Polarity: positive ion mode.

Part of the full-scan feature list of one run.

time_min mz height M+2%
3.71 449.112 1.3e1 -
3.71 158.010 1.0e1 -
3.71 156.982 7.1e0 -
3.74 115.969 1.3e1 -
3.74 139.027 6.1e0 -
3.75 107.078 7.6e0 -
3.76 110.027 1.0e1 -
3.76 100.511 9.1e0 -
3.77 452.174 2.4e1 -
3.78 128.958 3.8e1 -
3.79 145.932 5.1e0 -
3.80 680.081 3.8e1 -
3.80 1215.236 3.6e1 -
3.80 681.097 3.4e1 -
3.80 100.516 1.1e1 -
3.80 584.803 1.0e1 -
3.80 139.033 4.1e0 -
3.81 603.152 3.9e1 -
3.81 607.618 3.5e1 -
3.81 338.558 2.7e1 -
3.81 585.667 7.6e0 -
3.81 346.215 6.1e0 -
3.82 201.015 1.6e1 -
3.83 155.007 3.4e1 -
3.83 186.966 1.6e1 -
3.84 388.267 3.1e1 -
3.84 371.237 1.9e1 -
3.85 406.180 2.7e1 -
3.85 112.019 9.1e0 -
3.85 115.969 7.9e0 -
3.86 1741.494 2.5e1 -
3.86 1193.290 8.1e0 -
3.86 130.016 4.1e0 -
3.86 186.969 1.6e1 -
3.87 112.024 1.5e1 -
3.89 311.133 1.2e1 -
3.92 627.180 3.9e1 -
3.92 524.181 1.2e1 -
3.92 450.122 4.3e1 -
3.92 677.143 9.1e0 -
3.92 546.053 7.1e0 -
3.92 158.009 5.1e0 -
3.93 612.896 1.9e1 -
3.94 333.050 2.6e1 -
3.95 111.987 1.7e1 -
3.95 201.005 7.5e0 -
3.96 102.096 3.0e1 -
3.96 115.968 1.1e1 -
3.96 121.129 4.1e0 -
3.97 215.136 6.1e0 -
3.97 143.971 6.1e0 -
3.97 727.226 2.5e1 -
3.98 130.973 3.4e1 -
3.98 114.973 8.9e0 -
3.98 110.026 8.1e0 -
4.01 155.007 3.3e1 -
4.02 442.141 2.7e1 -
4.02 201.016 1.6e1 -
4.02 102.015 5.6e0 -
4.03 185.996 1.2e1 -
4.03 652.823 4.4e1 -
4.03 357.114 9.2e0 -
4.04 660.814 1.3e1 -
4.05 665.089 2.2e1 -
4.05 664.085 2.0e1 -
4.06 182.993 1.5e1 -
4.06 330.561 1.2e1 -
4.07 619.092 1.9e1 -
4.08 436.032 2.6e1 -
4.08 435.031 2.3e1 -
4.08 293.080 3.1e1 -
4.08 431.261 9.1e0 -
4.08 114.980 6.1e0 -
4.10 145.934 5.5e0 -
4.12 481.119 1.4e1 -
4.13 159.105 1.5e1 -
4.13 613.181 1.0e1 -
4.14 971.210 7.1e0 -
4.14 112.964 7.1e0 -
4.15 1130.319 3.5e1 -
4.16 310.052 2.3e1 -
4.16 102.034 6.8e0 -
4.17 158.972 4.1e1 -
4.17 665.087 2.8e1 -
4.18 130.010 4.1e0 -
4.19 158.007 1.3e1 -
4.19 169.996 8.1e0 -
4.22 612.185 1.6e1 -
4.23 110.024 1.2e1 -
4.24 111.021 3.0e1 -
4.24 111.986 1.5e1 -
4.24 169.988 8.1e0 -
4.24 145.931 7.4e0 -
4.25 155.005 3.1e1 -
4.28 339.076 2.2e1 -
4.29 945.686 2.1e1 -
4.29 595.896 2.1e1 -
4.29 1838.439 1.5e1 -
4.29 374.240 7.1e0 -
4.29 102.036 5.1e0 -
